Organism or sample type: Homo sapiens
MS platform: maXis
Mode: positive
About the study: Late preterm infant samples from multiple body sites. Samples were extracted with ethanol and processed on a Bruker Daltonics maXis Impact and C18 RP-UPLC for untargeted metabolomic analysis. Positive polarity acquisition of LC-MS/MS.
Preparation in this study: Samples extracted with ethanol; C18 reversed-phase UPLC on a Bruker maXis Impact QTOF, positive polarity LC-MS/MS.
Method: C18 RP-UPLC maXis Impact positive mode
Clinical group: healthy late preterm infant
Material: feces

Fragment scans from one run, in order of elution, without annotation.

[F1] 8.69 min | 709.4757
184.077 <0.041> 279.065 <0.039> 323.094 <0.069> 357.267 <0.104> 365.143 <0.312>
366.147 <0.078> 401.294 <0.102> 707.415 <0.039> 707.510 <0.042> 709.475 <1.000>

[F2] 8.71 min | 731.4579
133.089 <0.022> 141.166 <0.013> 165.094 <0.021> 184.076 <0.269> 185.079 <0.014>
275.091 <0.012> 308.097 <0.018> 729.453 <0.014> 729.508 <0.025> 731.458 <1.000>

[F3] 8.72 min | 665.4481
261.113 <0.043> 279.065 <0.056> 313.240 <0.078> 323.093 <0.040> 357.270 <0.143>
365.141 <0.029> 401.295 <0.044> 419.221 <0.040> 663.482 <0.056> 665.449 <1.000>

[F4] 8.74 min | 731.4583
85.105 <0.011> 125.002 <0.013> 133.088 <0.018> 141.166 <0.013> 184.077 <0.331>
185.080 <0.017> 728.477 <0.018> 728.525 <0.018> 729.531 <0.023> 731.459 <1.000>

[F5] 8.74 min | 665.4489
279.064 <0.055> 313.239 <0.075> 323.091 <0.026> 357.267 <0.154> 365.142 <0.037>
393.206 <0.050> 401.291 <0.050> 663.461 <0.052> 663.481 <0.051> 665.448 <1.000>

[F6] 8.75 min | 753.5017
184.076 <0.236> 279.064 <0.057> 323.092 <0.080> 339.255 <0.023> 357.268 <0.061>
367.121 <0.032> 401.296 <0.093> 445.325 <0.032> 751.534 <0.038> 753.501 <1.000>

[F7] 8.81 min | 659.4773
117.094 <1.000> 175.136 <0.805> 184.077 <0.932> 186.127 <0.276> 331.213 <0.331>
389.258 <0.557> 447.300 <0.604> 505.341 <0.492> 563.387 <0.437> 621.435 <0.356>

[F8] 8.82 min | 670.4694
117.093 <0.029> 175.133 <0.020> 389.256 <0.018> 447.303 <0.027> 505.340 <0.017>
563.394 <0.013> 667.463 <0.026> 667.513 <0.031> 668.527 <0.020> 670.469 <1.000>

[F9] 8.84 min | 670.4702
117.094 <0.035> 175.136 <0.021> 407.210 <0.029> 447.307 <0.027> 505.345 <0.019>
621.432 <0.019> 667.467 <0.023> 667.521 <0.022> 668.526 <0.017> 670.470 <1.000>

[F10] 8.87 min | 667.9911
117.092 <0.116> 175.135 <0.100> 313.242 <0.099> 357.270 <0.165> 358.271 <0.072>
393.204 <0.071> 447.301 <0.127> 505.345 <0.062> 665.448 <1.000> 666.452 <0.433>

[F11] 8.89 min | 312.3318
71.050 <0.009> 85.105 <0.012> 88.078 <0.111> 89.081 <0.016> 95.052 <0.009>
105.036 <0.142> 149.062 <0.331> 150.067 <0.010> 310.317 <0.021> 312.332 <1.000>

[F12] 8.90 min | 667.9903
117.093 <0.073> 279.066 <0.061> 313.239 <0.095> 325.206 <0.046> 357.266 <0.170>
365.142 <0.086> 393.203 <0.071> 419.220 <0.044> 665.448 <1.000> 666.450 <0.325>

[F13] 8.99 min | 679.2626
87.047 <0.031> 99.082 <0.034> 108.089 <0.040> 117.093 <0.052> 175.136 <0.042>
337.110 <0.467> 338.112 <0.099> 365.142 <1.000> 366.145 <0.253> 367.149 <0.033>

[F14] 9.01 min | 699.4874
117.093 <0.035> 157.105 <0.024> 157.123 <0.025> 184.074 <0.029> 311.298 <0.033>
389.256 <0.034> 447.298 <0.031> 563.381 <0.033> 679.483 <0.031> 699.487 <1.000>

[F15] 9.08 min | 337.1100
256.269 <0.034> 257.270 <0.020> 298.315 <0.229> 299.319 <0.023> 335.189 <0.036>
337.110 <1.000>

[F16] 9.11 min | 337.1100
298.317 <0.124> 335.194 <0.025> 337.110 <1.000>

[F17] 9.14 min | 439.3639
109.105 <0.072> 123.120 <0.053> 133.104 <0.067> 135.119 <0.060> 147.116 <0.052>
163.151 <0.063> 287.236 <0.068> 301.221 <0.045> 439.363 <1.000>

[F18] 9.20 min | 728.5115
117.093 <0.040> 175.135 <0.021> 184.077 <0.039> 186.127 <0.023> 389.260 <0.032>
447.299 <0.036> 505.344 <0.028> 724.981 <0.055> 725.484 <0.043> 728.512 <1.000>

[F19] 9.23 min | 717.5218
117.093 <1.000> 175.136 <0.992> 184.076 <0.461> 233.179 <0.447> 389.258 <0.929>
447.301 <0.810> 505.342 <0.836> 563.386 <0.560> 621.426 <0.449> 679.472 <0.521>

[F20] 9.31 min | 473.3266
147.121 <0.030> 249.072 <0.205> 305.136 <0.523> 306.138 <0.096> 361.199 <1.000>
362.204 <0.254> 363.206 <0.029> 417.264 <0.247> 418.266 <0.073> 473.329 <0.037>

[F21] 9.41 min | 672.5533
184.077 <0.853> 224.241 <0.096> 236.242 <1.000> 237.244 <0.179> 254.253 <0.143>
264.274 <0.297> 265.277 <0.069> 474.476 <0.069> 492.488 <0.171> 654.543 <0.094>

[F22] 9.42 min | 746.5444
117.093 <1.000> 175.136 <0.727> 184.076 <0.345> 233.179 <0.372> 389.259 <0.554>
447.302 <0.731> 505.345 <0.557> 563.386 <0.570> 621.430 <0.439> 679.475 <0.383>

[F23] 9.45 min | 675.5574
184.077 <1.000> 185.081 <0.053> 236.242 <0.192> 237.246 <0.047> 254.253 <0.025>
264.273 <0.058> 337.113 <0.133> 365.143 <0.274> 366.147 <0.038> 492.487 <0.037>

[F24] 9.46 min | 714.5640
250.258 <0.108> 262.258 <1.000> 263.261 <0.201> 280.269 <0.129> 516.489 <0.181>
517.492 <0.064> 518.502 <0.053> 534.499 <0.158> 535.502 <0.059> 696.553 <0.071>

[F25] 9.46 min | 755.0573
117.093 <0.836> 175.137 <0.883> 184.078 <0.909> 313.204 <0.520> 389.259 <0.662>
447.302 <0.826> 505.344 <1.000> 563.387 <0.739> 621.431 <0.583> 679.474 <0.550>

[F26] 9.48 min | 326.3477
88.079 <0.069> 102.094 <0.077> 116.975 <0.198> 118.970 <0.055> 139.992 <0.141>
233.904 <0.059> 238.885 <0.125> 251.915 <0.066> 261.902 <0.066> 326.348 <1.000>

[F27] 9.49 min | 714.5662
250.258 <0.109> 262.258 <1.000> 263.261 <0.204> 272.264 <0.064> 280.269 <0.125>
516.488 <0.201> 517.493 <0.089> 534.500 <0.161> 535.504 <0.061> 696.555 <0.066>

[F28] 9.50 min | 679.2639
125.001 <0.029> 184.077 <0.705> 185.079 <0.070> 186.080 <0.024> 337.111 <0.438>
338.115 <0.104> 365.143 <1.000> 366.146 <0.228> 367.148 <0.029> 677.467 <0.039>

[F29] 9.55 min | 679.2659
184.076 <0.472> 185.081 <0.054> 337.110 <0.504> 338.114 <0.094> 365.143 <1.000>
366.146 <0.235> 367.149 <0.030> 677.507 <0.037>

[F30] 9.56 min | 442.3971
137.133 <0.323> 179.068 <0.647> 315.098 <0.894> 333.117 <0.426> 389.179 <1.000>

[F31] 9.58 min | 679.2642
184.077 <0.412> 185.080 <0.047> 256.272 <0.034> 337.111 <0.428> 338.110 <0.066>
365.143 <1.000> 366.146 <0.232> 495.508 <0.045> 496.508 <0.040> 677.504 <0.065>

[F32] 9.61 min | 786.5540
175.136 <0.037> 184.077 <0.082> 389.258 <0.043> 447.301 <0.056> 505.343 <0.037>
563.386 <0.045> 621.429 <0.042> 679.473 <0.042> 737.515 <0.036> 786.555 <1.000>

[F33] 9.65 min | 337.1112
86.063 <0.033> 184.077 <0.024> 335.191 <0.066> 337.112 <1.000>

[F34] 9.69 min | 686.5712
238.258 <0.085> 250.258 <1.000> 251.262 <0.217> 264.273 <0.093> 268.269 <0.135>
488.491 <0.059> 506.503 <0.212> 507.507 <0.077> 668.559 <0.088> 669.563 <0.044>

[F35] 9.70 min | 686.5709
238.258 <0.097> 250.258 <1.000> 251.261 <0.202> 264.273 <0.068> 268.269 <0.142>
488.496 <0.055> 490.509 <0.032> 506.504 <0.170> 507.505 <0.057> 668.561 <0.064>

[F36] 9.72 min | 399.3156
115.965 <0.045> 133.106 <0.042> 135.121 <0.046> 149.059 <0.046> 149.132 <0.043>
163.080 <0.045> 379.326 <0.046> 396.460 <0.312> 397.471 <0.075> 399.317 <1.000>

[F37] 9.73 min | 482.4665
224.241 <0.126> 225.245 <0.028> 236.242 <1.000> 237.245 <0.174> 254.253 <0.137>
255.257 <0.030> 264.273 <0.087> 265.278 <0.023>

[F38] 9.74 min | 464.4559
224.239 <0.082> 236.243 <1.000> 237.209 <0.022> 237.245 <0.159> 254.253 <0.184>
255.255 <0.023> 264.275 <0.167> 265.276 <0.022> 282.282 <0.037>

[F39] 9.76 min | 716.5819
252.273 <0.216> 264.274 <1.000> 265.277 <0.202> 282.285 <0.125> 506.504 <0.112>
518.503 <0.320> 519.508 <0.132> 536.514 <0.218> 537.521 <0.092> 698.574 <0.093>

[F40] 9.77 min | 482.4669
224.241 <0.156> 236.243 <1.000> 237.246 <0.166> 238.251 <0.024> 254.252 <0.153>
255.254 <0.051> 264.273 <0.102> 282.286 <0.037> 464.461 <0.028> 480.555 <0.026>

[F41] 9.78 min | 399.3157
109.104 <0.063> 137.062 <0.051> 145.106 <0.044> 147.119 <0.043> 247.250 <0.050>
340.363 <0.043> 396.467 <0.317> 397.469 <0.105> 399.317 <1.000>

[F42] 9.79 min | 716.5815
252.273 <0.215> 264.274 <1.000> 265.276 <0.192> 282.285 <0.128> 506.503 <0.096>
518.504 <0.328> 519.506 <0.117> 536.515 <0.212> 537.518 <0.090> 698.572 <0.082>

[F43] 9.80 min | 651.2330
89.062 <0.020> 133.088 <0.046> 144.081 <0.029> 149.100 <0.063> 166.094 <0.036>
249.117 <0.025> 337.111 <1.000> 338.115 <0.204> 339.118 <0.024> 649.509 <0.029>

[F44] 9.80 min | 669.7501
89.064 <0.084> 133.090 <0.100> 149.099 <0.125> 166.094 <0.122> 177.117 <0.118>
188.108 <0.130> 264.272 <0.118> 325.207 <0.076> 365.148 <0.105> 669.752 <1.000>

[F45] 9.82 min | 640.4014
89.063 <0.098> 133.088 <0.084> 144.080 <0.107> 149.100 <0.166> 166.094 <0.157>
188.109 <0.084> 232.134 <0.080> 325.204 <0.105> 337.111 <0.101> 640.401 <1.000>

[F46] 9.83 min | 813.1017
117.093 <0.966> 157.107 <0.655> 175.137 <0.840> 389.259 <0.720> 447.301 <1.000>
505.344 <0.879> 563.385 <0.803> 621.430 <0.723> 679.474 <0.746> 737.516 <0.602>

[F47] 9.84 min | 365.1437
79.057 <0.027> 144.140 <0.060> 157.105 <0.028> 211.158 <0.024> 243.103 <0.065>
365.145 <1.000>

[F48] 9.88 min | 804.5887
117.094 <1.000> 157.126 <0.456> 175.136 <0.948> 389.260 <0.688> 447.301 <0.861>
505.345 <0.739> 563.389 <0.713> 621.432 <0.556> 679.474 <0.566> 737.520 <0.463>

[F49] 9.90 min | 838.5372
133.089 <0.066> 144.080 <0.067> 149.099 <0.089> 166.094 <0.082> 177.116 <0.049>
293.144 <0.060> 513.405 <0.084> 557.431 <0.106> 836.057 <0.055> 838.537 <1.000>

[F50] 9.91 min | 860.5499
133.089 <0.086> 144.080 <0.085> 149.099 <0.122> 166.094 <0.091> 188.106 <0.060>
249.118 <0.053> 513.403 <0.090> 557.434 <0.112> 858.073 <0.054> 860.549 <1.000>

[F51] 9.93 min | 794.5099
133.089 <0.062> 144.080 <0.053> 149.099 <0.089> 166.094 <0.064> 177.115 <0.046>
249.117 <0.048> 293.143 <0.048> 513.406 <0.077> 557.432 <0.065> 794.509 <1.000>

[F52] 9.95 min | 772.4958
133.088 <0.057> 144.080 <0.057> 149.099 <0.113> 166.094 <0.054> 188.107 <0.045>
249.118 <0.050> 293.144 <0.059> 513.406 <0.070> 557.432 <0.067> 772.495 <1.000>

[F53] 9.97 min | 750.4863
133.089 <0.060> 144.080 <0.053> 149.099 <0.090> 166.094 <0.054> 177.116 <0.038>
249.117 <0.060> 293.145 <0.053> 513.404 <0.055> 557.433 <0.054> 750.482 <1.000>

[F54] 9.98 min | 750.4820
133.089 <0.064> 144.080 <0.064> 149.099 <0.110> 166.094 <0.058> 188.107 <0.040>
249.117 <0.057> 293.144 <0.058> 513.404 <0.060> 557.433 <0.054> 750.481 <1.000>

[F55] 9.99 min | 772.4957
133.089 <0.077> 144.080 <0.072> 149.099 <0.131> 166.094 <0.077> 177.115 <0.063>
249.119 <0.052> 293.144 <0.077> 513.405 <0.072> 557.433 <0.078> 772.495 <1.000>

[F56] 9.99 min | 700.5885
133.089 <0.100> 149.099 <0.203> 249.117 <0.106> 252.273 <0.103> 264.274 <1.000>
265.277 <0.203> 282.285 <0.159> 293.144 <0.094> 520.519 <0.163> 682.577 <0.089>

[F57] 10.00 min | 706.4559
133.089 <0.058> 144.080 <0.043> 149.099 <0.117> 177.115 <0.036> 249.117 <0.048>
293.144 <0.063> 365.143 <0.033> 513.405 <0.042> 557.432 <0.037> 706.454 <1.000>

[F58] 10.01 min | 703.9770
133.088 <0.365> 144.081 <0.200> 149.099 <0.585> 166.094 <0.287> 177.116 <0.238>
249.117 <0.310> 264.275 <1.000> 265.277 <0.313> 293.145 <0.323> 513.405 <0.278>

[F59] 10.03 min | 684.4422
99.047 <0.029> 133.088 <0.051> 144.081 <0.042> 149.100 <0.106> 166.094 <0.045>
177.116 <0.034> 249.118 <0.048> 293.144 <0.045> 513.403 <0.027> 684.441 <1.000>

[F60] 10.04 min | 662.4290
133.089 <0.037> 144.080 <0.041> 149.099 <0.091> 166.094 <0.030> 177.115 <0.039>
249.117 <0.040> 293.145 <0.045> 513.406 <0.031> 655.368 <0.025> 662.428 <1.000>

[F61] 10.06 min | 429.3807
149.099 <0.286> 163.114 <0.185> 165.094 <1.000> 166.097 <0.117> 177.094 <0.380>
179.110 <0.201> 191.110 <0.286> 205.126 <0.306> 219.142 <0.143> 429.382 <0.382>

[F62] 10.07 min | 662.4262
99.047 <0.026> 133.089 <0.062> 144.081 <0.061> 149.098 <0.103> 177.115 <0.038>
249.116 <0.064> 293.144 <0.053> 513.403 <0.024> 655.363 <0.032> 662.426 <1.000>

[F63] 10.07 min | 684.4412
133.088 <0.050> 144.080 <0.043> 149.099 <0.127> 166.094 <0.058> 188.108 <0.032>
249.117 <0.032> 293.145 <0.029> 513.402 <0.035> 557.431 <0.028> 684.439 <1.000>

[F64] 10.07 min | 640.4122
89.062 <0.030> 133.091 <0.045> 144.078 <0.024> 149.099 <0.108> 177.114 <0.038>
249.118 <0.064> 293.144 <0.039> 337.111 <0.025> 611.343 <0.029> 640.411 <1.000>

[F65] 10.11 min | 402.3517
136.053 <0.302> 137.060 <1.000> 138.068 <0.427> 150.068 <0.154> 151.075 <0.048>
163.076 <0.143> 177.092 <0.719> 178.096 <0.080> 191.108 <0.081> 402.352 <0.472>

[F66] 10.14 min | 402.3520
108.058 <0.050> 136.053 <0.370> 137.060 <1.000> 138.068 <0.467> 150.069 <0.142>
163.076 <0.119> 177.092 <0.785> 178.095 <0.112> 191.108 <0.050> 402.352 <0.447>

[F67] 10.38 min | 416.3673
123.081 <0.030> 150.068 <0.191> 151.076 <1.000> 152.081 <0.139> 164.084 <0.026>
177.092 <0.063> 191.108 <0.183> 192.111 <0.021> 205.124 <0.027> 416.368 <0.231>

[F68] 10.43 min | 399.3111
81.071 <0.083> 107.049 <0.069> 135.118 <0.085> 144.138 <0.066> 157.103 <0.084>
159.118 <0.059> 396.424 <0.131> 397.349 <1.000> 397.427 <0.109> 399.313 <0.509>

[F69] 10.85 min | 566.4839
200.025 <0.031> 202.041 <0.032> 214.039 <0.034> 236.238 <0.093> 252.272 <0.102>
264.271 <1.000> 265.273 <0.126> 282.281 <0.139> 546.419 <0.031> 566.485 <0.038>

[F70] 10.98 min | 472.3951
164.085 <0.375> 165.092 <1.000> 166.096 <0.148> 180.993 <0.066> 205.120 <0.096>
207.103 <0.580> 208.108 <0.076> 430.382 <0.710> 431.389 <0.327> 432.391 <0.075>

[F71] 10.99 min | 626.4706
87.046 <0.196> 99.081 <0.079> 115.075 <0.107> 117.092 <0.168> 157.124 <0.057>
175.134 <0.074> 233.175 <0.080> 541.011 <0.124> 623.035 <1.000> 624.040 <0.297>

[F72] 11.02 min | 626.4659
87.045 <0.059> 108.089 <0.040> 175.132 <0.042> 455.999 <0.040> 541.014 <0.117>
559.027 <0.044> 623.036 <1.000> 624.034 <0.243>

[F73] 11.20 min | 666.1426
117.092 <0.720> 174.074 <0.679> 175.135 <0.581> 203.095 <0.690> 232.116 <0.579>
389.254 <0.779> 409.269 <0.669> 447.299 <1.000> 505.338 <0.803> 563.384 <0.760>

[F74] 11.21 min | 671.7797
174.074 <0.442> 203.094 <0.247> 209.032 <0.277> 232.115 <0.366> 249.061 <0.343>
307.103 <0.302> 621.422 <0.330> 668.129 <1.000> 668.468 <0.792> 668.802 <0.333>

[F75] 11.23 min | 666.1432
117.091 <0.703> 174.074 <0.636> 232.114 <0.735> 261.136 <0.744> 389.255 <0.681>
409.269 <0.627> 447.293 <1.000> 505.338 <0.654> 563.379 <0.700> 621.419 <0.810>

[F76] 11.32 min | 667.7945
117.091 <0.129> 174.072 <0.115> 232.114 <0.090> 389.253 <0.088> 409.269 <0.120>
447.298 <0.127> 496.269 <0.100> 563.383 <0.087> 621.420 <0.116> 667.794 <1.000>

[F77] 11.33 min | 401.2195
115.965 <0.085> 147.119 <0.159> 248.072 <0.187> 264.103 <0.168> 271.111 <0.084>
352.678 <0.348> 353.180 <0.158> 353.684 <0.115> 354.177 <0.059> 399.309 <1.000>

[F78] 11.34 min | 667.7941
175.133 <0.087> 380.249 <0.082> 389.252 <0.119> 409.269 <0.109> 438.294 <0.103>
447.299 <0.122> 505.335 <0.095> 563.383 <0.100> 621.427 <0.094> 667.794 <1.000>

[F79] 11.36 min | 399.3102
147.115 <0.045> 191.147 <0.053> 352.679 <0.207> 397.305 <0.047> 399.310 <1.000>

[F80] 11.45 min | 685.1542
155.080 <0.846> 174.071 <0.703> 175.132 <0.867> 203.095 <0.882> 232.118 <1.000>
389.249 <0.613> 438.296 <0.878> 447.298 <0.914> 505.341 <0.617> 563.375 <0.706>

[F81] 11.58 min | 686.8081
174.072 <0.112> 232.117 <0.092> 261.136 <0.086> 409.270 <0.119> 447.295 <0.121>
467.310 <0.092> 563.375 <0.099> 621.424 <0.139> 679.461 <0.157> 686.808 <1.000>

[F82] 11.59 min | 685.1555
117.090 <0.904> 155.080 <0.546> 157.104 <0.559> 232.116 <1.000> 438.292 <0.593>
447.295 <0.995> 467.309 <0.600> 505.336 <0.731> 621.423 <0.903> 679.462 <0.737>

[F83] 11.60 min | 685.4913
117.091 <0.953> 174.073 <0.747> 232.115 <0.751> 261.135 <0.776> 389.254 <0.771>
447.292 <0.930> 467.311 <0.704> 505.333 <0.853> 563.380 <0.758> 679.461 <1.000>

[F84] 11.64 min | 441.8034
389.171 <1.000>

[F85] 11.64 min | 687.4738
380.247 <0.132> 389.253 <0.132> 447.294 <0.124> 467.311 <0.105> 505.337 <0.130>
525.355 <0.104> 563.379 <0.189> 621.428 <0.139> 679.460 <0.132> 687.477 <1.000>

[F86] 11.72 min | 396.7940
93.071 <0.541> 107.088 <0.660> 109.103 <0.822> 115.964 <0.535> 121.100 <0.497>
135.117 <0.541> 145.103 <0.595> 147.115 <0.989> 161.133 <1.000> 189.006 <0.449>

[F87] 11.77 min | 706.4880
365.138 <0.323> 380.246 <0.068> 409.269 <0.066> 438.291 <0.080> 447.291 <0.087>
467.316 <0.068> 496.336 <0.073> 621.422 <0.073> 679.465 <0.071> 706.488 <1.000>

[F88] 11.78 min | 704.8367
117.090 <0.393> 365.137 <1.000> 389.253 <0.513> 409.271 <0.387> 438.289 <0.444>
467.316 <0.353> 505.337 <0.479> 563.379 <0.342> 621.423 <0.472> 679.458 <0.338>

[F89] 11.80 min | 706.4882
365.139 <0.250> 409.268 <0.093> 438.292 <0.098> 447.296 <0.112> 496.334 <0.095>
505.336 <0.079> 563.379 <0.079> 621.416 <0.078> 679.462 <0.093> 706.488 <1.000>

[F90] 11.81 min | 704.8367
117.092 <0.511> 365.138 <1.000> 438.289 <0.524> 447.295 <0.627> 467.313 <0.497>
496.336 <0.489> 505.337 <0.605> 563.378 <0.564> 621.423 <0.507> 679.465 <0.533>

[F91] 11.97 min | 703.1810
117.092 <1.000> 175.133 <0.779> 365.137 <0.852> 389.252 <0.994> 438.289 <0.729>
447.292 <0.940> 467.313 <0.834> 525.349 <0.703> 563.382 <0.750> 679.464 <0.937>

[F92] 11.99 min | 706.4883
365.135 <0.117> 409.269 <0.046> 438.288 <0.076> 447.294 <0.063> 467.312 <0.053>
505.333 <0.051> 563.378 <0.055> 621.420 <0.053> 679.463 <0.052> 706.488 <1.000>

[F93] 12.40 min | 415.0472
105.035 <0.366> 149.060 <1.000> 150.062 <0.113> 150.984 <0.104> 177.000 <0.067>
195.010 <0.082> 212.983 <0.135> 239.000 <0.188> 283.026 <0.280> 284.031 <0.074>

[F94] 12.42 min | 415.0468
105.034 <0.280> 106.034 <0.042> 149.060 <1.000> 150.062 <0.117> 150.983 <0.105>
195.008 <0.067> 212.984 <0.121> 239.000 <0.184> 283.027 <0.278> 284.032 <0.043>

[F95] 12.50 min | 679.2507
149.061 <0.020> 337.105 <0.475> 338.108 <0.093> 365.136 <1.000> 366.096 <0.021>
366.139 <0.249> 367.143 <0.024>
